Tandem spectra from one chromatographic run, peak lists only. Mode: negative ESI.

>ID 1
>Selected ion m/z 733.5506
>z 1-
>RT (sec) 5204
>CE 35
mz, I(rel)
715.697, 16
673.627, 999
672.753, 137
646.540, 10
645.399, 45
283.356, 12

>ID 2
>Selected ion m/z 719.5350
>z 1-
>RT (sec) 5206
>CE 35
mz, I(rel)
659.572, 999
284.332, 12
282.301, 14
255.176, 20
253.318, 13

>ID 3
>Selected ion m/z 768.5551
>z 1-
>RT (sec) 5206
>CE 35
mz, I(rel)
701.501, 12
502.466, 17
484.342, 11
481.317, 32
480.378, 178
306.355, 152
305.319, 999
284.308, 69
283.334, 374

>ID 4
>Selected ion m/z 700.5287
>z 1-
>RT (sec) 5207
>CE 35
mz, I(rel)
656.745, 11
654.524, 30
437.307, 24
436.292, 281
418.471, 62
281.300, 999
279.341, 98

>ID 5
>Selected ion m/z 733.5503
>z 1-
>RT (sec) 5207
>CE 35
mz, I(rel)
673.704, 999
672.907, 151
671.685, 16
646.531, 10
645.512, 36
281.276, 15

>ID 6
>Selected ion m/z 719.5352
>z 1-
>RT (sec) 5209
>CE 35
mz, I(rel)
659.586, 999
282.338, 22
254.257, 16

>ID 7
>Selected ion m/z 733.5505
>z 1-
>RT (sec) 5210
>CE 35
mz, I(rel)
673.773, 999
673.121, 423
646.491, 21
645.491, 77

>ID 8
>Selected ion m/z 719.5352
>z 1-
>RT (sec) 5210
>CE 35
mz, I(rel)
684.416, 10
660.639, 721
659.617, 999
633.516, 14
253.244, 11

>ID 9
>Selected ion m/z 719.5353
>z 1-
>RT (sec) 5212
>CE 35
mz, I(rel)
659.600, 999
282.347, 14
281.312, 19
254.204, 14
253.219, 10

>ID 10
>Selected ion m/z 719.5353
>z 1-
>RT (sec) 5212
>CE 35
mz, I(rel)
660.577, 316
659.577, 999

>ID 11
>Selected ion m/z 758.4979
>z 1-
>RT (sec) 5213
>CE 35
mz, I(rel)
700.464, 16
690.428, 27
671.440, 999
417.303, 26
415.222, 42
409.278, 43
391.213, 138
279.329, 36
255.264, 78

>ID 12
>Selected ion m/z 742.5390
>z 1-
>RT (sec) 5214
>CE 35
mz, I(rel)
480.459, 12
478.387, 113
460.364, 13
283.328, 47
281.312, 999
279.210, 137

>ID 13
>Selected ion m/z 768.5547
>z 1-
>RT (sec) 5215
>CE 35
mz, I(rel)
707.800, 16
700.598, 24
502.406, 14
480.398, 159
331.315, 10
307.380, 41
306.161, 16
305.292, 999
283.320, 393

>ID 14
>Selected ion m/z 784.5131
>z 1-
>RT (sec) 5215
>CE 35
mz, I(rel)
748.543, 25
716.525, 50
697.420, 999
454.281, 68
435.435, 29
419.249, 42
417.341, 140
415.298, 54
283.292, 17
281.287, 46
279.264, 38

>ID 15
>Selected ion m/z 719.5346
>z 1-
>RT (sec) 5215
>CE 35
mz, I(rel)
660.583, 304
659.602, 999

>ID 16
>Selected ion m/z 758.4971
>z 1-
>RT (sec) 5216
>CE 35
mz, I(rel)
690.550, 10
689.704, 11
671.435, 999
417.278, 67
415.231, 69
409.432, 35
391.284, 222
279.331, 38

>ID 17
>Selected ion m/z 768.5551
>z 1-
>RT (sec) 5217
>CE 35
mz, I(rel)
707.454, 30
700.594, 12
504.319, 11
480.337, 148
307.269, 19
305.294, 999
303.275, 10
283.287, 378
281.340, 18

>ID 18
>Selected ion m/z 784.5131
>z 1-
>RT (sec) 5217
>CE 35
mz, I(rel)
748.643, 47
716.458, 45
697.432, 999
696.492, 41
454.296, 165
437.346, 22
435.274, 28
419.413, 68
417.321, 143
415.262, 50
413.253, 21
283.347, 18
281.262, 76
279.237, 41

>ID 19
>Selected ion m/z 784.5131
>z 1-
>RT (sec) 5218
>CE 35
mz, I(rel)
749.655, 27
717.635, 41
716.455, 35
698.541, 633
697.491, 999
455.239, 67
454.251, 83
437.330, 19
436.413, 13
435.271, 23
420.244, 15
419.258, 54
418.322, 51
417.325, 147
415.268, 55
283.344, 15
282.207, 22
279.237, 39

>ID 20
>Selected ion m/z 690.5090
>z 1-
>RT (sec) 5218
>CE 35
mz, I(rel)
672.583, 11
655.596, 56
654.456, 252
652.560, 15
480.350, 103
462.537, 33
452.340, 70
406.418, 14
402.477, 12
283.287, 349
255.303, 999
227.247, 346

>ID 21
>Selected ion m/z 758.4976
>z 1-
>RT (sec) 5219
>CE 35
mz, I(rel)
700.528, 19
697.907, 13
690.424, 15
671.442, 999
417.319, 30
415.213, 20
409.355, 49
391.305, 149
389.261, 26
294.232, 10
281.337, 12
279.298, 36

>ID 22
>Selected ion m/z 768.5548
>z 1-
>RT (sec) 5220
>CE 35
mz, I(rel)
707.542, 21
700.570, 23
502.399, 11
480.380, 181
331.413, 11
307.375, 40
306.375, 25
305.298, 999
283.289, 385
281.236, 19

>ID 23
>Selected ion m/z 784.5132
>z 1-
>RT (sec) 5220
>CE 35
mz, I(rel)
748.458, 60
716.507, 26
697.381, 999
454.186, 220
437.405, 15
435.374, 35
419.260, 51
417.283, 107
415.281, 50
413.155, 15
279.334, 32

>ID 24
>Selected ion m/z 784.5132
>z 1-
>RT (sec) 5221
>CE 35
mz, I(rel)
749.503, 32
748.436, 15
717.492, 16
716.500, 21
698.438, 475
697.460, 999
455.292, 68
454.221, 160
437.477, 22
435.396, 37
420.373, 19
419.232, 68
418.432, 23
417.417, 109
416.741, 20
415.367, 45
283.352, 21
281.343, 62

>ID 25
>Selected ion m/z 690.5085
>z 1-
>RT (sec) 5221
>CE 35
mz, I(rel)
672.991, 27
672.228, 38
655.531, 92
654.499, 446
645.825, 18
644.472, 18
643.376, 19
640.468, 13
630.577, 14
547.277, 19
480.369, 122
452.514, 120
434.327, 31
401.222, 21
316.906, 18
282.300, 27
255.207, 999
227.178, 459

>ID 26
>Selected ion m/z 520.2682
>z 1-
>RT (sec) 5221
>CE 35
mz, I(rel)
503.535, 15
502.736, 12
501.430, 28
485.277, 12
484.190, 157
482.180, 84
477.471, 10
475.763, 16
447.237, 15
446.357, 22
433.366, 999
152.941, 41

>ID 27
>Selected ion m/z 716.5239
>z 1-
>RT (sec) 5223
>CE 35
mz, I(rel)
481.400, 17
480.337, 107
478.416, 37
462.456, 11
460.488, 13
453.516, 20
452.345, 133
450.467, 13
434.504, 22
283.311, 287
282.287, 132
281.289, 999
256.295, 38
255.256, 407
253.266, 667

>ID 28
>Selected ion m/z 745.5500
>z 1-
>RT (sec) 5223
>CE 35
mz, I(rel)
724.228, 25
685.559, 999
658.592, 15
481.507, 14
479.494, 11
282.289, 91
281.340, 112

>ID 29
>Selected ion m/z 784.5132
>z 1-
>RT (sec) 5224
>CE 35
mz, I(rel)
749.687, 22
717.501, 19
716.406, 22
698.532, 562
697.418, 999
455.298, 56
454.236, 100
436.347, 14
435.285, 33
420.388, 17
419.383, 51
418.385, 36
417.256, 114
416.437, 24
415.203, 45
284.092, 16
282.865, 22
280.144, 13

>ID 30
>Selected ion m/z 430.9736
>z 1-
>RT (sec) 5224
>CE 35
mz, I(rel)
415.207, 17
413.161, 196
411.904, 113
397.354, 19
395.337, 59
394.134, 39
392.152, 36
387.845, 29
387.019, 64
384.262, 116
372.403, 27
282.049, 33
280.996, 999
261.276, 27
231.074, 102
178.942, 23
168.986, 837
163.155, 17

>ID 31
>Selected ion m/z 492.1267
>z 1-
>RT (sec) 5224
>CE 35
mz, I(rel)
474.371, 16
473.764, 17
456.992, 23
456.245, 999
455.418, 144
454.225, 375
448.490, 14
447.352, 18
343.895, 23

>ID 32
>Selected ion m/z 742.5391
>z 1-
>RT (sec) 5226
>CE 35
mz, I(rel)
481.510, 11
480.296, 22
479.362, 61
478.385, 100
461.371, 17
460.430, 17
284.276, 13
283.336, 47
282.294, 397
281.297, 999
279.276, 111

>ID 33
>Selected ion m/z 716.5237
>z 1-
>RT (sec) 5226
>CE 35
mz, I(rel)
481.514, 18
480.388, 105
478.488, 30
463.356, 12
453.393, 19
452.372, 139
450.321, 11
434.522, 15
284.288, 32
283.297, 322
282.277, 149
281.301, 999
254.292, 96
253.207, 682

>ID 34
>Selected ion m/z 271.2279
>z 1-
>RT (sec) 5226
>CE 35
mz, I(rel)
253.251, 999
251.248, 15
225.238, 572
155.118, 14
141.122, 63
139.049, 25
127.125, 22
113.029, 28

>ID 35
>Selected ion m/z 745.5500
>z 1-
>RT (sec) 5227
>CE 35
mz, I(rel)
710.602, 11
685.586, 999
681.095, 11
479.415, 11
285.089, 13
284.279, 11
281.227, 125
280.277, 23

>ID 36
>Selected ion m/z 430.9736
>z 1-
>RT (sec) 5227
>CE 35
mz, I(rel)
413.451, 177
412.152, 94
403.290, 66
395.327, 37
387.370, 60
386.412, 80
385.414, 41
357.421, 93
343.175, 68
337.290, 61
326.089, 51
325.235, 45
324.195, 56
285.266, 32
281.070, 902
242.922, 41
219.047, 76
168.985, 999

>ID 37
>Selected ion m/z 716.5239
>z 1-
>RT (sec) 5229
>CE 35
mz, I(rel)
698.861, 10
481.489, 21
480.449, 151
479.424, 24
478.313, 47
462.437, 16
460.313, 16
453.402, 23
452.346, 117
434.341, 10
284.246, 94
283.306, 339
282.307, 149
281.279, 999
255.277, 474
253.199, 641

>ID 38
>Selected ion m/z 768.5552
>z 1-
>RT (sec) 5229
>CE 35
mz, I(rel)
751.843, 15
504.003, 11
502.405, 11
481.463, 62
480.452, 129
462.484, 11
306.376, 269
305.311, 999
283.348, 343
281.329, 23
261.279, 13

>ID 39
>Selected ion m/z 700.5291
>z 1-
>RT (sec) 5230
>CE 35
mz, I(rel)
654.468, 28
437.370, 32
436.374, 224
418.432, 45
281.306, 999
280.331, 78
279.282, 76

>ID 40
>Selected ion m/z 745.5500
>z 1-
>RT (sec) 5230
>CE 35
mz, I(rel)
729.750, 11
686.497, 11
685.582, 999
671.540, 16
479.960, 17
478.880, 17
284.303, 11
283.334, 86
282.335, 104
281.338, 105
279.282, 16

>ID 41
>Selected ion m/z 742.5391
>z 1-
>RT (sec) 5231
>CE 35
mz, I(rel)
683.851, 14
480.441, 17
479.442, 48
478.304, 111
460.475, 22
284.273, 17
282.321, 371
281.316, 999
280.336, 67

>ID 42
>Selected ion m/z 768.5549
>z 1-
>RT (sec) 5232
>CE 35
mz, I(rel)
701.431, 14
481.437, 43
480.395, 100
462.499, 13
307.336, 38
306.321, 291
305.279, 999
283.322, 334
282.308, 12

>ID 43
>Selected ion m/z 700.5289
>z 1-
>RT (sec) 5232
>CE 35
mz, I(rel)
437.378, 19
436.433, 294
418.436, 46
281.270, 999
279.323, 83
255.204, 10

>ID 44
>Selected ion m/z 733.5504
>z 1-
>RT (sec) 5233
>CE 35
mz, I(rel)
673.722, 999
672.861, 140
646.431, 23
645.509, 57
281.311, 16

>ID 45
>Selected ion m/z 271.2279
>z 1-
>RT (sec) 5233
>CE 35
mz, I(rel)
255.161, 19
253.221, 999
251.294, 23
235.092, 13
227.159, 25
225.204, 621
209.226, 11
155.092, 21
141.024, 80
139.119, 15
127.137, 40
113.030, 13

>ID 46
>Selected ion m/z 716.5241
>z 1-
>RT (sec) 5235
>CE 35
mz, I(rel)
480.345, 152
478.484, 41
477.829, 14
460.410, 27
453.498, 11
452.362, 169
434.281, 23
280.273, 24
279.333, 34
267.230, 19
255.221, 580
253.238, 999

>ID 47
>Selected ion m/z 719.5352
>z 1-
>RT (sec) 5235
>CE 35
mz, I(rel)
660.428, 11
659.591, 999
281.315, 11

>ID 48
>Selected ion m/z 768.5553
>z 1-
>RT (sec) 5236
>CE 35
mz, I(rel)
708.605, 14
701.696, 14
502.420, 16
481.382, 49
480.400, 172
462.394, 18
308.288, 15
307.384, 54
306.289, 251
305.256, 999
283.301, 400
281.337, 27

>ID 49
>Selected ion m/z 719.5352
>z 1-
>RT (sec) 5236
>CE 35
mz, I(rel)
660.677, 206
659.608, 999

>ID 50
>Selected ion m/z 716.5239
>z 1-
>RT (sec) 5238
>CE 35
mz, I(rel)
655.472, 11
480.433, 250
478.445, 35
462.482, 17
460.139, 21
452.379, 216
450.415, 15
434.282, 17
255.266, 569
253.233, 999

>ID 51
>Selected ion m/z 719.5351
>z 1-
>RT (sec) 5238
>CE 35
mz, I(rel)
659.620, 999
282.361, 16
281.359, 16
255.474, 14
254.224, 11

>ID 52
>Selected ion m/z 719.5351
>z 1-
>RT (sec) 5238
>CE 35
mz, I(rel)
660.579, 181
659.615, 999

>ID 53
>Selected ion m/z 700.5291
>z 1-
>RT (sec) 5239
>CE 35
mz, I(rel)
437.366, 22
436.373, 199
419.382, 13
418.398, 79
281.268, 999
279.270, 86

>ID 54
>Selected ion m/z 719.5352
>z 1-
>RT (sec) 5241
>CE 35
mz, I(rel)
659.600, 999
282.283, 14
253.281, 14

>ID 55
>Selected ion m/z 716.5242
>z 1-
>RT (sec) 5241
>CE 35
mz, I(rel)
480.387, 133
478.347, 40
462.512, 10
452.385, 127
434.454, 14
283.312, 316
281.278, 999
255.307, 333
253.319, 612

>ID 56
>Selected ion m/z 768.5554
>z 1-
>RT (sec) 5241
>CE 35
mz, I(rel)
707.632, 20
700.438, 19
502.417, 12
480.450, 160
331.397, 16
307.123, 27
305.283, 999
283.320, 371

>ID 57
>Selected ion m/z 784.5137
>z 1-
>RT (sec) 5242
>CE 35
mz, I(rel)
716.432, 29
697.385, 999
454.231, 41
435.431, 27
433.342, 12
419.127, 51
417.217, 111
415.212, 57
281.241, 43
279.334, 26

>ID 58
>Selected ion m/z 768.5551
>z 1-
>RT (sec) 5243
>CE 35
mz, I(rel)
707.569, 15
700.492, 25
502.286, 24
484.238, 17
480.480, 138
462.352, 20
305.282, 999
283.277, 392
281.336, 26

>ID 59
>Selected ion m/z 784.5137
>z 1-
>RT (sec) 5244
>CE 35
mz, I(rel)
748.659, 10
716.500, 38
697.399, 999
454.337, 38
437.382, 14
435.240, 35
419.400, 42
417.330, 162
415.310, 45
413.253, 28
283.356, 25
281.314, 61
279.329, 34

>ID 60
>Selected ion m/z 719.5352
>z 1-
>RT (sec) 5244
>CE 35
mz, I(rel)
660.596, 195
659.585, 999

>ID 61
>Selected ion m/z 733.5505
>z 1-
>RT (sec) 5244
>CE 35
mz, I(rel)
674.499, 16
673.589, 999
672.599, 85
646.536, 14
645.404, 50

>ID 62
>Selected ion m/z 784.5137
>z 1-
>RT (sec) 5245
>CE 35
mz, I(rel)
717.574, 21
716.531, 27
698.460, 444
697.441, 999
454.284, 34
437.396, 25
435.244, 38
420.279, 11
419.312, 47
418.291, 25
417.395, 121
416.246, 11
415.317, 30
281.280, 46
280.273, 11

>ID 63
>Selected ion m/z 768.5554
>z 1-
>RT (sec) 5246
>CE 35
mz, I(rel)
707.328, 19
700.613, 28
502.380, 21
484.348, 22
480.435, 151
307.307, 24
305.261, 999
303.374, 11
283.298, 329

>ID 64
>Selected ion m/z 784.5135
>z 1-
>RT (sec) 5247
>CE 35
mz, I(rel)
748.752, 11
716.485, 37
697.460, 999
454.196, 59
437.436, 13
435.453, 27
433.249, 11
419.411, 62
417.310, 114
415.265, 52
281.335, 46
279.345, 29

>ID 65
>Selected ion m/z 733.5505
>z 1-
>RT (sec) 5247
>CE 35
mz, I(rel)
674.567, 19
673.606, 999
672.670, 88
646.571, 17
645.471, 74

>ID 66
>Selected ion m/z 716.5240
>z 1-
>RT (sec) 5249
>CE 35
mz, I(rel)
481.394, 63
480.272, 168
478.509, 32
462.385, 21
453.398, 22
452.340, 119
450.225, 12
434.337, 10
284.348, 48
283.301, 338
281.298, 999
255.256, 470
254.277, 99
253.266, 762

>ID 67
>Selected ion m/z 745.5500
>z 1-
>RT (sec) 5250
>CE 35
mz, I(rel)
685.601, 999
283.341, 52

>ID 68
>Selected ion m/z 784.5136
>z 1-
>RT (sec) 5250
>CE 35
mz, I(rel)
749.853, 11
717.584, 18
716.518, 21
698.440, 496
697.442, 999
455.302, 26
454.329, 35
435.435, 35
420.341, 16
419.391, 51
418.397, 36
417.375, 165
415.280, 61
283.355, 23
282.348, 13
281.283, 59
280.224, 15
279.207, 33

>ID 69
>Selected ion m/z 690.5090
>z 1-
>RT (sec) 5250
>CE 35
mz, I(rel)
672.289, 12
654.608, 39
653.947, 19
615.828, 12
602.076, 15
582.146, 13
480.366, 101
452.462, 157
434.319, 48
424.304, 23
406.344, 10
267.295, 15
255.207, 999
227.186, 660

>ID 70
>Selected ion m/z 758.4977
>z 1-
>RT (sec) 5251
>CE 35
mz, I(rel)
700.471, 17
690.556, 16
671.439, 999
417.207, 24
415.233, 56
409.227, 24
391.341, 136
281.288, 13
279.330, 29

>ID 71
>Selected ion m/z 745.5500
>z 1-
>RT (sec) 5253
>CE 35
mz, I(rel)
726.980, 19
685.670, 999
478.721, 11
283.286, 73
281.311, 85
280.328, 14

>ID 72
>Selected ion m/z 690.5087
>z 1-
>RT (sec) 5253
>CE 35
mz, I(rel)
672.264, 36
654.245, 33
646.546, 13
601.550, 11
480.576, 178
452.277, 132
424.221, 26
406.294, 10
256.014, 29
255.250, 999
227.254, 571

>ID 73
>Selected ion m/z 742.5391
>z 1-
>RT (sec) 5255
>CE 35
mz, I(rel)
697.183, 10
481.283, 18
479.465, 49
478.378, 113
461.405, 13
460.150, 18
283.274, 56
282.350, 395
281.304, 999
279.222, 125

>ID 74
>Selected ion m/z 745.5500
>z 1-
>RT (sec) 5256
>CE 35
mz, I(rel)
686.975, 14
685.685, 999
481.561, 10
282.308, 130
281.299, 117

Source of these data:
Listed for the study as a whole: food metagenome, blank sample
Mass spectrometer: LTQ-FT (Thermo Fisher Scientific)
Sample: food: Cheeses (processed); organism: food metagenome
Dataset: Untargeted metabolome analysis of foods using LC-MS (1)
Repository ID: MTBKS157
